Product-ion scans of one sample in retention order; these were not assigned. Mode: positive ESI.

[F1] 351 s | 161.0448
117.9385:36 135.0407:100 144.1023:64 146.0909:73 153.8454:69

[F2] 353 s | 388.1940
125.0998:20 126.0944:12 130.0851:22 131.0150:18 135.0013:17 184.9951:19 209.1305:20 269.2466:100 270.2544:18 272.8432:10 288.0142:25 298.7057:20 303.3356:16 313.2936:19 318.2122:15 327.2062:20 327.2710:18 338.0502:12 341.9359:8 342.7386:6 346.0327:12 366.1697:11 384.1803:17 386.3207:20

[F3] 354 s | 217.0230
83.9869:80 98.9778:86 154.0824:100 167.1304:39 182.9976:90 187.0278:67 201.8651:82 215.1415:69 217.0224:100

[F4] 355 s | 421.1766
102.9486:44 135.0013:53 147.9642:36 194.9616:66 201.8821:36 224.1688:7 227.1281:44 241.0188:62 247.2433:45 284.3482:78 286.9553:8 296.3038:56 297.2885:62 298.3001:15 305.8153:59 318.2726:100 320.9337:44 338.2222:40 339.1927:45 361.0056:51 361.3270:62 377.3385:34 405.2629:37 405.7077:63 409.7137:67 410.7335:85 419.0834:34 419.2413:58 419.2749:93

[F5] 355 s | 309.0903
143.0293:30 193.1245:100 205.0983:24 206.8547:3 213.0219:17 218.9498:10 232.2217:15 246.0557:31 246.1057:26 267.2189:22 275.9418:21 289.1520:26

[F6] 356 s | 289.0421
116.1044:19 148.9461:17 160.1331:32 165.9311:4 195.8572:28 202.0829:8 222.0732:36 226.9811:47 233.0887:70 233.1322:7 234.0903:20 273.2180:28 287.0755:100 287.1907:34

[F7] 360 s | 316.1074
152.0637:74 171.0350:76 186.1228:80 218.1439:100 248.0358:48 256.9333:62 269.0666:98 271.1761:72 286.1326:96 297.1122:50 314.1785:96

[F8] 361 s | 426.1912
86.9541:23 109.1011:41 155.8834:25 189.1265:42 197.9907:36 237.1817:35 296.7143:39 301.0939:25 307.2626:100 328.1283:24 329.0481:28 333.1906:41 338.0794:20 355.1538:30 356.0356:25 357.1404:92 358.1495:36 364.2872:20 396.6600:44 404.2059:28 421.9889:33 424.1623:34

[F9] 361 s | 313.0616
112.0809:59 135.1192:100 142.9365:36 147.1181:64 216.2170:16 219.9048:10 224.8754:57 272.1763:56 281.0592:61 295.1909:72 298.9689:8 304.7339:23 311.1768:59 311.2259:57

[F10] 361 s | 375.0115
141.1837:33 143.0602:41 171.1104:33 181.1931:46 215.1413:43 253.2115:32 255.9643:13 273.1818:57 298.2588:34 300.1071:36 311.1908:52 329.9042:24 335.1639:67 336.1641:34 336.3218:51 353.1689:44 372.2416:47 373.1233:100 373.2598:38

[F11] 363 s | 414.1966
112.1210:20 113.9638:18 124.8596:23 125.0954:32 131.0857:27 132.1061:34 138.0448:18 159.1174:26 186.9217:26 200.8289:24 214.9694:22 244.0558:25 247.1745:18 255.0832:20 260.2065:29 269.1611:26 294.1968:18 295.2610:100 296.2601:98 297.2767:20 335.1004:15 355.1426:25 356.1614:15 359.1401:18 369.1765:19 371.1654:46 372.2494:21 383.0305:39 388.0750:20 389.1930:26 395.2978:20 410.7617:41 411.3023:19 411.3305:19 412.3603:19

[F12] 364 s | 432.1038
131.0879:43 133.0845:40 224.9082:38 226.1634:36 243.1644:38 258.1850:35 265.0762:36 269.1783:83 276.1632:30 287.1941:78 318.1980:34 320.9240:37 333.1252:39 333.1507:30 341.8587:37 349.1354:89 350.9660:29 351.1524:56 351.2121:44 351.7008:57 356.1070:48 362.2202:36 367.1452:100 369.1397:44 370.1445:41 378.9017:30 387.2130:48 387.8985:41 390.2222:42 392.1626:33 394.2421:41 395.1712:44 416.3299:41 421.2983:31 428.1800:40 429.7957:46

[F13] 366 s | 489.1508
93.0720:47 102.0681:59 133.0913:69 138.0448:69 146.0965:100 171.0999:26 179.9069:54 224.9768:65 227.1250:69 249.1807:72 256.9936:53 265.1765:62 277.1495:50 285.8433:88 327.2025:66 335.1768:57 343.1328:50 351.1971:49 361.2398:68 372.1686:49 379.1999:85 401.1470:32 406.1646:37 408.1321:75 412.2713:65 424.1991:57 427.3073:59 435.3207:49 439.2031:72 442.1858:38 444.2554:40 448.9064:53 450.7846:40 461.1398:37 469.3681:49 487.2633:41

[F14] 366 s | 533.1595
124.0803:84 146.0917:75 149.0311:64 165.0888:49 190.1266:59 212.1282:47 215.1006:64 232.1276:49 253.1512:45 254.8988:51 303.0929:48 325.2365:47 332.1779:47 344.2765:59 357.2268:57 359.0608:65 360.2760:44 367.0421:59 367.2366:73 409.9069:63 412.9261:52 420.2083:53 446.1617:51 458.4857:100 466.9010:53 472.2005:56 473.8755:51 475.8790:83 490.1888:63 498.7068:51 523.2886:83 529.1041:59 530.3381:59 531.1201:56 531.2719:48 531.3785:88

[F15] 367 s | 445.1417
133.1510:86 149.1307:57 165.0965:72 193.1624:72 198.1391:51 258.9432:49 258.9817:69 272.1729:49 337.3882:8 346.9919:83 353.0268:57 357.2757:46 361.3684:9 365.1422:71 365.2791:55 371.1519:63 374.2599:49 378.1312:89 379.2154:42 384.1880:49 387.1136:81 407.3285:43 414.3183:100 414.3548:31 414.6708:63 421.8457:46 426.3083:55 427.7888:12 438.0320:29 443.0190:81 443.3263:42

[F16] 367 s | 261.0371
95.0890:89 156.9660:60 180.9119:77 217.9556:40 219.0380:100 241.2535:81 257.8397:85 259.0874:91 259.1258:68 259.1803:72 259.2475:72

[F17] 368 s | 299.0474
89.0335:24 102.0943:55 111.0804:37 144.9275:55 173.9988:54 183.1053:32 184.8246:49 185.9788:38 229.0334:42 239.2345:44 255.2484:26 256.7608:19 257.1404:34 257.2473:100 259.0426:27 259.0746:37 259.8375:12 261.7818:9 271.1300:41 271.1693:41 295.7860:38 296.0599:30 297.1394:36 297.1737:37 297.2389:43

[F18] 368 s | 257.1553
196.9700:58 210.0120:62 214.0716:82 219.2119:78 232.9925:90 234.2639:100 237.1387:96 243.2171:88 255.1849:76

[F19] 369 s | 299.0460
82.9252:60 102.0058:63 123.1201:70 137.0505:79 159.0194:57 175.1503:76 177.1284:38 181.1662:76 203.1762:49 215.9477:63 224.2192:81 239.0885:76 241.2688:83 242.2187:94 242.8757:65 246.2304:54 253.2113:48 257.1462:60 257.2490:75 258.2775:38 259.0072:54 264.2602:94 272.9252:21 275.2544:100 283.0642:63 284.0930:27 285.0967:63 290.1455:52 297.1667:67 297.2477:51

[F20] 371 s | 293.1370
113.1219:13 140.1099:17 141.1104:19 160.1342:100 161.1444:12 161.9994:8 174.9713:19 183.0630:5 187.0278:10 193.0628:20 212.9753:12 213.1060:18 214.0308:30 217.1631:16 221.1962:23 249.2938:18 261.1606:2 262.9195:13 273.2245:16 277.0865:18 277.2157:17 291.1973:17 291.2245:20

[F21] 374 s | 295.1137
121.1015:39 160.1329:100 161.1318:9 163.1488:16 178.2107:35 180.1552:49 235.1693:31 249.2152:17 251.1573:28 251.2424:16 257.2424:33 261.2185:29 266.0132:34 272.9153:19 277.2157:39 293.2023:22 293.2495:59

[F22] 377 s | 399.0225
109.1010:19 142.9340:20 161.8994:3 165.8490:9 242.7704:22 243.2046:14 269.2426:19 281.2459:14 283.2669:100 286.0990:19 296.3029:24 297.0639:9 301.1766:8 307.0727:21 317.6656:18 320.2137:19 325.0929:28 325.1754:12 327.1556:11 329.0444:31 330.2114:24 332.9472:21 346.7325:23 376.0251:21 381.2176:25 384.1957:19 384.3400:11 397.1866:28 397.2909:28

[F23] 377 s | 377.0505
157.9873:29 228.0887:43 239.0793:33 294.2103:26 295.0506:36 297.2382:100 298.1006:21 298.2433:31 299.8658:13 308.2315:35 310.0614:47 334.6814:41 337.2054:36 339.2769:33 340.3003:38 341.2958:20 375.1111:19 375.2576:48 375.3193:36

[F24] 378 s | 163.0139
101.9496:21 105.0387:17 106.0343:29 145.0066:24 145.0785:24 146.0865:27 147.0892:14 150.0434:25 161.1100:100

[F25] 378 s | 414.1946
90.9761:70 99.0491:72 114.1061:69 132.1069:61 150.9540:38 219.0941:59 259.1096:100 281.2412:59 295.2893:61 309.2701:67 309.3005:80 311.8054:57 324.8455:74 330.8917:62 335.1696:49 341.3143:64 343.9960:30 346.8734:48 350.1128:92 352.3093:52 354.1232:31 355.2363:85 357.0238:59 357.1366:43 360.1099:36 365.7666:80 369.2300:52 371.1635:82 372.1380:41 375.1999:72 378.2744:48 393.7365:98 395.6816:33 397.0524:39 397.2904:64 412.3401:48

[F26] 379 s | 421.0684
91.9867:100 211.0514:65 219.0940:80 290.2575:77 293.1736:52 303.8452:57 315.2337:93 335.1549:50 359.9701:88 365.1346:60 376.3301:70 381.1749:50 389.9509:55 398.1912:47 410.3946:50 414.7559:73 419.1600:55 419.1725:47 419.1831:98 419.2706:42

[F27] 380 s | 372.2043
156.0921:31 161.0561:13 165.0862:14 252.9581:20 268.2607:16 277.7461:13 280.0292:26 283.2596:100 284.2684:19 300.2450:15 311.8897:16 313.1597:5 327.0981:25 337.1328:20 339.3099:12 352.1561:17 353.1427:14 355.2816:28 355.3300:17 366.2191:14 370.1712:25 370.3229:32

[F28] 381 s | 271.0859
75.9046:68 101.8651:13 121.1036:83 125.1309:100 129.0363:64 135.0845:57 149.1330:94 163.1487:62 201.0290:66 223.7963:60 234.9038:83 245.1698:77 246.1804:64 254.1526:68

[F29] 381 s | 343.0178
105.0333:45 106.0403:5 117.0432:18 163.0765:100 163.1538:5 219.2088:16 229.8924:17 232.8344:29 270.9497:3 278.8880:21 315.0852:23 341.2737:21

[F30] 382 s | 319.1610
133.0891:48 133.8777:15 151.0988:52 198.9467:35 247.9698:58 257.0192:62 261.1125:31 291.1533:40 317.1127:31 317.1659:38 317.2070:100 317.3289:48

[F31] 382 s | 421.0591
132.1655:11 149.0262:11 158.9643:9 163.9709:7 177.8762:8 209.0471:11 209.1248:3 247.0274:12 253.0152:8 255.2358:6 278.1974:10 295.1943:12 299.2941:9 336.8731:10 336.9680:7 340.0362:4 340.6823:6 341.2662:100 342.2681:17 344.0255:4 344.2138:5 352.2272:3 360.9337:7 367.2672:7 370.0947:3 376.8477:9 382.1922:3 383.1551:6 400.1832:11 418.2893:8 419.1770:10

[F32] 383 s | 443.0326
101.9878:100 111.0133:50 133.0317:62 143.9375:65 155.1018:94 195.1033:90 240.9844:71 264.9953:42 275.2085:75 283.0277:77 287.1874:65 303.0931:65 307.2682:73 317.1306:94 335.2644:65 341.1601:85 352.2012:94 355.9794:56 363.3081:65 365.1577:65 365.2147:42 374.1870:38 374.7261:77 383.1475:48 405.2310:65 406.1769:79 412.1988:52 424.3264:62 425.2041:54 426.1484:98 428.2749:40 431.5096:37 440.2717:63 440.3661:94 441.3084:54 441.3872:65

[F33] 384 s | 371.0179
105.0714:62 111.1203:55 135.0060:35 141.1270:68 163.1387:72 185.1305:68 187.1177:52 201.0348:46 209.2515:89 250.2626:62 253.2496:69 256.7578:51 263.2424:66 268.2609:71 269.2428:78 275.8327:42 283.2636:98 287.1504:55 327.1991:34 328.0852:40 328.1985:63 329.1999:85 331.1815:51 345.2152:34 347.9009:77 354.9852:51 355.2964:100 367.0233:40 368.3665:49 369.1625:58 369.3541:60

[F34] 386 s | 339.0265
117.0713:48 125.0620:40 135.0059:49 142.9439:100 157.1281:55 174.1406:37 184.0220:52 208.9866:33 264.9952:21 265.3224:26 283.2452:44 299.1599:44 300.8764:49 301.1457:48 316.1531:60 320.2032:42 337.2457:36

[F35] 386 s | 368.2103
88.9566:36 127.1536:31 153.9441:34 156.0424:22 164.9150:28 175.1557:34 176.7897:19 217.0986:35 221.1460:29 239.1471:34 280.1625:13 296.7897:41 301.1457:75 302.1376:27 319.8472:21 325.6853:30 327.1996:100 328.2040:33 330.3742:21 333.3032:33 339.1121:33 345.2088:31 349.1230:29 351.3314:38 366.1469:39 366.1811:21 366.2802:24

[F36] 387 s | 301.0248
95.0910:34 96.9982:20 109.1011:14 137.1275:36 153.0713:26 167.1355:22 186.9299:31 188.0143:24 188.8611:33 193.1237:28 198.1560:32 198.8541:34 218.9586:34 245.0831:100 247.8946:21 248.9484:35 254.9720:27 257.2522:22 261.0418:32 264.2410:35 266.2633:44 267.1733:29 282.2548:35 287.9906:26 298.2416:24 299.1152:33 299.1530:18 299.2012:27

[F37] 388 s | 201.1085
117.0885:75 161.0385:100 170.0812:58

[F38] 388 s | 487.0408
133.0822:72 142.9436:48 221.1460:73 222.8865:78 222.9727:58 239.1687:57 240.1576:53 240.9786:57 258.8665:52 275.1919:58 280.9892:65 285.2180:53 298.9672:65 314.9901:67 360.2535:57 365.1310:72 365.1690:55 366.1487:93 371.1521:53 383.1542:93 384.1569:57 385.9766:72 401.1773:82 406.1765:65 407.3364:100 408.3372:53 410.3343:70 413.4076:52 442.1742:67 445.1579:100 448.1143:63 479.0186:92 484.2330:53 484.3030:60 485.2801:70 485.3415:55

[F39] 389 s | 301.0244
111.1077:52 123.1180:31 158.0199:18 177.0756:11 180.9039:62 200.7894:44 239.0671:56 239.1441:82 239.9017:51 240.2501:80 240.9909:66 245.0764:72 250.1084:8 256.2159:54 257.2513:72 261.8462:31 265.2480:64 270.1349:100 274.9015:10 284.0463:54 298.3551:56 299.1083:51 299.1771:46 299.2012:39

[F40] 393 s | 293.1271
142.0765:22 151.1080:20 160.1337:100 169.0239:17 174.0513:3 208.1075:28 267.2350:20 273.2278:7 291.1125:18

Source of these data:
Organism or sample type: Homo sapiens
MS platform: maXis
Preparation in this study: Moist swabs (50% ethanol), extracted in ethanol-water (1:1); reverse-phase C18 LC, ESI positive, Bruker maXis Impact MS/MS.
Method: electrospray ionization (positive), C18 reverse phase, maXis Impact
Clinical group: healthy
Material: skin swab
Extract: ethanol-water (1:1)
Title: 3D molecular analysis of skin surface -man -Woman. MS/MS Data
